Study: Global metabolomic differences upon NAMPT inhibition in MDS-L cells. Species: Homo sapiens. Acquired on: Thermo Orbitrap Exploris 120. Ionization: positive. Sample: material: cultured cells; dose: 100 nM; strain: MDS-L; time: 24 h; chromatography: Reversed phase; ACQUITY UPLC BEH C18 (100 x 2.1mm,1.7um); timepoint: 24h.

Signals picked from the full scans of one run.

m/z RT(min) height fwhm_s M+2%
386.761 0.66 7.3e5 1 -
502.678 0.66 7.2e5 1 -
398.741 0.66 6.7e5 1 -
560.637 0.66 6.5e5 1 -
618.596 0.66 5.7e5 1 -
340.782 0.66 5.7e5 2 -
614.602 0.66 5.4e5 1 -
98.919 0.66 1.4e6 2 -
80.948 0.67 3.6e7 2 -
256.821 0.67 1.3e7 2 -
82.945 0.67 1.3e7 2 -
254.824 0.67 1.0e7 2 -
314.779 0.67 8.1e6 2 -
372.738 0.67 6.8e6 2 -
258.818 0.67 6.7e6 2 -
430.697 0.67 6.0e6 1 -
432.694 0.67 5.8e6 1 -
374.735 0.67 5.8e6 1 -
198.862 0.67 5.6e6 2 -
196.865 0.67 5.5e6 2 -
312.782 0.67 5.3e6 2 -
316.776 0.67 5.2e6 2 -
282.844 0.67 4.8e6 6 -
138.907 0.67 4.5e6 2 -
96.922 0.67 4.3e6 2 -
490.653 0.67 4.0e6 1 -
370.741 0.67 3.7e6 1 -
488.656 0.67 3.5e6 1 -
140.904 0.67 3.2e6 1 -
434.691 0.67 3.2e6 1 -
396.765 0.67 3.0e6 4 -
548.611 0.67 2.5e6 1 -
492.650 0.67 2.4e6 1 -
428.700 0.67 2.4e6 1 -
376.732 0.67 2.3e6 2 -
454.723 0.67 2.2e6 2 -
516.676 0.67 2.1e6 2 -
546.614 0.67 2.1e6 1 -
318.774 0.67 1.9e6 1 -
200.859 0.67 1.8e6 2 -
272.795 0.67 1.6e6 2 -
388.712 0.67 1.6e6 1 -
260.815 0.67 1.6e6 2 -
604.573 0.67 1.4e6 1 -
512.682 0.67 1.4e6 2 -
486.658 0.67 1.4e6 1 -
446.671 0.67 1.4e6 1 -
448.668 0.67 1.4e6 1 -
270.798 0.67 1.3e6 2 -
390.709 0.67 1.3e6 2 -
296.821 0.67 1.2e6 5 -
330.753 0.67 1.2e6 1 -
664.528 0.67 1.2e6 1 -
506.627 0.67 1.2e6 1 -
436.688 0.67 1.1e6 1 -
782.443 0.67 1.0e6 1 -
780.446 0.67 1.0e6 1 -
414.736 0.67 9.1e5 2 -
504.630 0.67 9.1e5 1 -
494.647 0.67 8.9e5 1 -
552.606 0.67 8.8e5 1 -
332.750 0.67 8.8e5 2 -
564.585 0.67 8.7e5 1 -
386.715 0.67 8.5e5 1 -
316.824 0.67 8.4e5 6 -
472.694 0.67 8.3e5 4 -
274.792 0.67 8.1e5 2 -
622.544 0.67 7.9e5 1 -
450.665 0.67 7.8e5 1 -
328.756 0.67 7.4e5 1 -
530.653 0.67 7.4e5 2 -
724.484 0.67 7.0e5 1 -
508.624 0.67 7.0e5 1 -
668.523 0.67 6.9e5 1 -
562.588 0.67 6.7e5 1 -
544.617 0.67 6.4e5 1 -
444.674 0.67 5.8e5 1 -
778.449 0.67 5.6e5 1 -
566.582 0.67 5.5e5 1 -
786.437 0.67 5.5e5 1 -
378.729 0.67 5.4e5 1 -
222.889 0.67 1.0e7 7 -
280.847 0.67 7.5e6 6 -
338.806 0.67 4.6e6 5 -
184.073 0.67 4.6e6 1 -
340.803 0.67 4.3e6 6 -
398.762 0.67 4.0e6 3 -
456.720 0.67 3.7e6 3 -
514.679 0.67 2.9e6 2 -
458.717 0.67 2.4e6 2 -
606.570 0.67 2.0e6 1 -
400.759 0.67 2.0e6 4 -
258.865 0.67 2.0e6 7 -
608.567 0.67 2.0e6 1 -
550.608 0.67 1.8e6 1 -
572.638 0.67 1.8e6 2 -
574.635 0.67 1.8e6 2 -
342.800 0.67 1.5e6 5 -
260.862 0.67 1.4e6 7 -
666.526 0.67 1.3e6 1 -
632.594 0.67 1.2e6 2 -
690.552 0.67 1.2e6 2 -
630.596 0.67 1.1e6 2 -
148.060 0.67 1.1e6 1 -
610.564 0.67 1.1e6 1 -
784.440 0.67 1.0e6 1 -
354.780 0.67 9.9e5 4 -
576.632 0.67 9.6e5 2 -
376.780 0.67 9.6e5 2 -
356.777 0.67 9.5e5 5 -
634.590 0.67 9.2e5 2 -
434.738 0.67 8.8e5 2 -
688.555 0.67 8.6e5 2 -
518.673 0.67 8.5e5 2 -
298.818 0.67 8.3e5 5 -
570.641 0.67 8.0e5 2 -
692.549 0.67 7.5e5 2 -
284.841 0.67 7.4e5 7 -
662.531 0.67 7.4e5 1 -
460.714 0.67 7.4e5 3 -
318.821 0.67 7.1e5 6 -
412.739 0.67 7.1e5 3 -
474.691 0.67 6.5e5 2 -
722.487 0.67 6.5e5 1 -
392.706 0.67 6.4e5 2 -
532.650 0.67 6.1e5 2 -
470.697 0.67 5.9e5 2 -
436.735 0.67 5.7e5 4 -
104.107 0.68 6.2e7 1 -
203.053 0.68 1.4e6 2 -
116.071 0.68 7.1e6 1 -
74.060 0.68 6.3e6 1 -
132.077 0.68 3.9e6 1 -
162.112 0.68 1.1e6 1 -
166.107 0.68 9.4e5 1 -
118.086 0.69 2.0e6 1 -
142.948 0.69 1.6e7 5 -
132.102 0.69 7.8e6 1 -
308.091 0.69 5.5e6 1 -
224.886 0.69 3.3e6 8 -
180.904 0.69 3.1e6 6 -
330.073 0.69 2.9e6 1 -
101.003 0.69 2.9e6 1 -
157.035 0.69 2.9e6 1 -
204.123 0.69 2.5e6 1 -
352.055 0.69 1.9e6 1 -
217.105 0.69 1.9e6 2 -
202.180 0.69 1.6e6 1 -
170.081 0.69 1.5e6 1 -
374.037 0.69 1.3e6 1 -
167.079 0.69 1.3e6 1 -
238.863 0.69 1.2e6 6 -
173.078 0.69 1.1e6 1 -
102.128 0.69 1.1e6 1 -
192.159 0.69 1.1e6 1 -
130.050 0.69 1.1e6 1 -
86.097 0.69 1.1e6 1 -
458.765 0.69 1.0e6 6 -
460.762 0.69 9.8e5 5 -
194.118 0.69 8.9e5 1 -
322.863 0.69 8.2e5 4 -
158.922 0.69 8.1e5 5 -
518.721 0.69 6.5e5 7 -
166.086 0.69 6.5e5 1 -
307.083 0.69 6.5e5 1 -
520.765 0.69 5.7e5 2 -
438.780 0.69 5.2e5 6 -
576.679 0.69 5.1e5 7 -
79.021 0.70 1.1e8 2 5
262.907 0.70 8.0e6 2 -
342.848 0.70 3.5e6 4 -
284.889 0.70 3.2e6 3 -
320.866 0.70 2.5e6 4 -
382.866 0.70 2.0e6 2 -
400.806 0.70 1.7e6 4 -
404.848 0.70 1.5e6 2 -
261.131 0.70 1.4e6 2 -
344.845 0.70 1.3e6 3 -
402.803 0.70 1.0e6 4 -
482.744 0.70 6.8e5 6 -
240.925 0.70 6.2e5 2 -
422.788 0.70 5.9e5 4 -
358.821 0.70 5.8e5 3 -
516.724 0.70 5.3e5 7 -
80.021 0.70 5.3e5 2 -
598.661 0.70 5.2e5 7 -
462.807 0.70 8.1e5 2 -
130.159 0.70 7.4e5 2 -
278.881 0.70 6.9e5 2 -
98.984 0.71 2.2e7 4 -
480.747 0.71 6.6e5 6 -
382.866 0.80 1.4e6 2 -
330.073 0.80 7.0e5 1 -
240.925 0.80 6.1e5 2 -
308.091 0.80 1.7e6 1 5
157.035 0.81 1.2e6 1 9
172.956 0.83 7.0e5 18 30
308.091 0.88 1.3e6 2 4
130.050 0.91 5.7e5 3 -
172.977 0.95 3.1e6 6 1
175.942 0.95 5.6e5 6 -
132.102 1.00 4.0e6 9 -
100.011 1.00 9.5e5 59 -
86.097 1.00 7.3e5 9 -
81.521 1.14 9.0e5 54 -
158.961 1.30 7.5e6 4 -
186.956 1.30 2.2e6 4 -
176.972 1.30 1.5e6 4 -
171.993 1.30 1.2e6 4 -
148.977 1.30 1.0e6 3 -
130.967 1.30 9.8e5 2 -
199.988 1.30 7.1e5 4 -
114.972 1.30 5.9e5 2 -
149.956 1.30 5.6e5 2 -
403.233 1.31 3.1e6 85 -
119.086 1.32 5.2e5 63 -
79.018 1.35 6.3e5 47 -
90.526 1.42 2.1e6 55 -
82.537 1.42 8.1e5 53 -
166.086 1.44 1.1e6 18 -
141.959 1.48 1.0e6 53 -
182.985 1.48 9.9e5 53 -
145.050 1.49 6.1e5 60 -
709.935 1.74 6.4e5 1 -
710.221 1.74 5.4e5 1 -
712.220 1.75 7.0e5 1 -
710.078 1.75 6.4e5 1 -
712.363 1.75 5.7e5 1 -
828.090 1.75 5.3e5 1 -
217.105 1.75 5.1e5 1 -
239.149 1.76 1.2e6 1 -
261.131 1.76 1.0e6 1 -
294.861 1.76 5.8e5 1 -
292.192 1.76 5.2e5 1 -
205.097 1.76 3.0e6 1 -
188.071 1.76 2.5e6 1 -
154.990 1.77 7.1e5 46 36
283.175 1.77 5.6e5 1 -
305.157 1.77 5.2e5 1 -
100.076 1.78 6.1e5 9 -
344.228 1.78 6.6e5 1 -
316.212 1.79 6.4e5 1 -
388.254 1.79 6.7e5 1 -
779.519 1.79 5.4e5 1 -
130.159 1.80 1.5e6 2 -
432.280 1.80 5.3e5 1 -
288.069 1.80 1.6e6 2 -
241.204 1.81 3.8e6 1 -
721.242 1.81 7.2e5 1 -
180.065 1.83 1.1e6 1 -
99.512 1.84 3.6e6 67 -
171.099 1.84 6.6e5 2 -
213.142 1.84 5.2e5 2 -
342.264 1.84 3.7e6 1 -
102.034 1.85 9.0e5 11 -
255.120 1.85 7.7e5 2 -
100.510 1.85 1.5e6 66 -
98.512 1.86 7.9e6 73 -
111.519 1.86 6.9e5 12 -
404.236 1.86 7.1e5 17 -
353.117 1.87 7.8e6 2 4
309.127 1.87 8.3e5 2 -
273.167 1.88 7.1e5 2 -
113.964 1.89 1.8e6 17 -
246.243 1.89 1.8e6 1 -
114.073 1.89 5.5e5 9 -
115.075 1.90 2.2e6 2 -
269.136 1.90 6.9e5 2 -
202.217 1.90 6.4e5 1 -
339.142 1.90 1.6e6 2 -
115.964 1.90 7.7e5 11 -
156.991 1.92 8.1e5 11 -
89.507 1.93 4.1e6 76 -
184.986 1.93 9.5e5 14 -
111.020 1.93 1.2e7 13 -
109.101 1.93 3.0e6 2 -
185.115 1.93 2.3e6 2 -
127.112 1.93 1.3e6 2 -
111.522 1.93 1.1e6 13 -
163.133 1.93 5.7e5 2 -
112.018 1.94 5.0e6 13 -
425.215 1.94 1.0e6 21 -
360.275 1.95 1.7e6 2 -
90.507 1.95 1.3e6 16 -
131.534 1.95 1.1e6 12 -
251.162 1.95 5.8e5 1 -
109.522 1.95 5.5e5 13 -
110.020 1.95 9.7e6 25 -
110.522 1.95 8.7e5 21 -
113.017 1.95 7.2e5 12 -
154.990 1.96 1.9e6 22 -
274.274 1.96 6.3e6 2 1
183.078 1.96 1.6e6 2 -
230.248 1.97 2.7e6 1 -
290.269 1.97 1.2e6 2 -
367.132 1.97 6.2e5 1 -
335.106 1.97 8.6e6 2 4
160.043 1.97 5.6e6 2 4
176.071 1.97 3.9e6 2 -
357.088 1.97 3.8e6 2 4
236.043 1.97 8.6e5 2 -
215.530 1.97 8.4e5 2 -
288.253 1.98 1.1e6 2 -
186.222 1.98 9.3e5 2 -
139.988 1.98 6.3e5 12 -
272.258 1.98 7.6e5 2 -
226.180 1.98 1.9e6 1 -
244.191 1.98 1.7e6 1 -
367.173 1.98 1.6e6 2 -
266.173 1.98 1.1e6 1 -
427.267 1.99 2.1e6 2 -
109.023 2.00 6.1e5 22 -
223.988 2.00 5.3e5 20 -
288.290 2.00 5.1e5 2 -
279.039 2.02 6.0e5 2 -
758.570 2.02 5.2e5 13 -
703.575 2.02 2.7e6 12 -
760.586 2.02 1.5e6 13 -
732.555 2.02 9.6e5 12 -
786.601 2.02 5.9e5 12 -
302.305 2.04 6.2e5 2 -
295.227 2.04 5.4e5 2 -
331.248 2.05 1.3e6 2 -
353.230 2.05 1.2e6 2 -
365.278 2.05 7.8e5 2 -
761.589 2.05 7.6e5 12 -
343.295 2.05 7.5e5 2 -
299.110 2.05 5.3e5 2 -
427.267 2.05 1.3e6 2 -
270.316 2.07 1.5e6 2 -
725.557 2.07 5.2e5 11 -
261.110 2.07 5.6e5 2 -
343.286 2.08 1.4e6 12 -
304.300 2.09 9.4e7 2 2
250.178 2.09 4.7e6 2 1
228.196 2.09 3.9e6 2 -
213.146 2.09 3.2e6 2 -
479.225 2.10 5.2e5 2 -
163.112 2.11 1.7e6 2 -
300.326 2.11 5.5e5 2 -
782.569 2.11 7.3e5 11 -
353.230 2.11 1.7e6 1 -
331.248 2.11 8.7e5 1 -
113.071 2.12 6.0e5 1 -
80.050 2.13 9.9e5 9 -
423.236 2.14 1.1e6 2 -
279.157 2.14 5.3e5 2 -
298.347 2.15 3.7e6 2 2
226.952 2.15 1.2e6 6 -
409.175 2.15 1.3e6 1 -
387.193 2.15 8.5e5 1 -
158.154 2.16 3.1e6 2 -
415.212 2.16 6.2e7 2 4
460.269 2.16 5.1e7 2 5
437.194 2.16 4.1e7 3 4
432.238 2.16 3.9e7 2 4
851.398 2.16 1.2e7 2 14
846.443 2.16 8.5e6 1 15
458.254 2.16 2.1e6 2 -
255.582 2.16 1.9e6 2 -
281.138 2.16 1.8e6 2 -
531.274 2.16 1.6e6 1 7
442.171 2.16 1.2e6 1 -
867.372 2.16 1.1e6 2 16
505.181 2.16 9.7e5 2 -
488.301 2.16 7.3e5 2 6
397.201 2.16 7.3e5 2 -
295.118 2.16 6.6e5 2 -
276.096 2.16 6.2e5 2 -
494.254 2.16 5.4e5 2 -
235.069 2.17 1.4e6 2 -
119.085 2.17 7.0e5 2 -
113.964 2.17 5.7e5 2 -
453.168 2.17 3.0e6 4 6
746.536 2.19 2.4e6 2 15
263.082 2.19 7.4e5 2 -
332.331 2.20 3.2e8 3 3
113.071 2.20 3.0e6 1 -
83.060 2.20 2.1e6 1 -
91.054 2.20 1.6e6 2 -
124.087 2.20 1.2e6 1 -
179.107 2.20 1.0e6 2 -
113.964 2.21 5.5e5 6 -
182.985 2.23 1.5e6 30 -
154.990 2.23 1.2e6 6 -
372.347 2.24 1.7e6 3 3
85.076 2.24 9.7e5 1 -
124.087 2.24 7.1e5 1 -
113.071 2.24 5.8e5 1 -
307.188 2.25 2.8e6 2 1
195.102 2.26 4.8e6 2 1
113.071 2.26 6.7e5 1 -
99.055 2.26 5.4e5 2 -
167.070 2.27 1.2e6 2 -
326.378 2.28 1.5e6 3 3
369.352 2.30 9.1e5 14 -
430.259 2.31 5.5e5 2 -
407.183 2.31 5.4e5 2 -
113.071 2.32 7.1e5 1 -
85.076 2.32 6.4e5 4 -
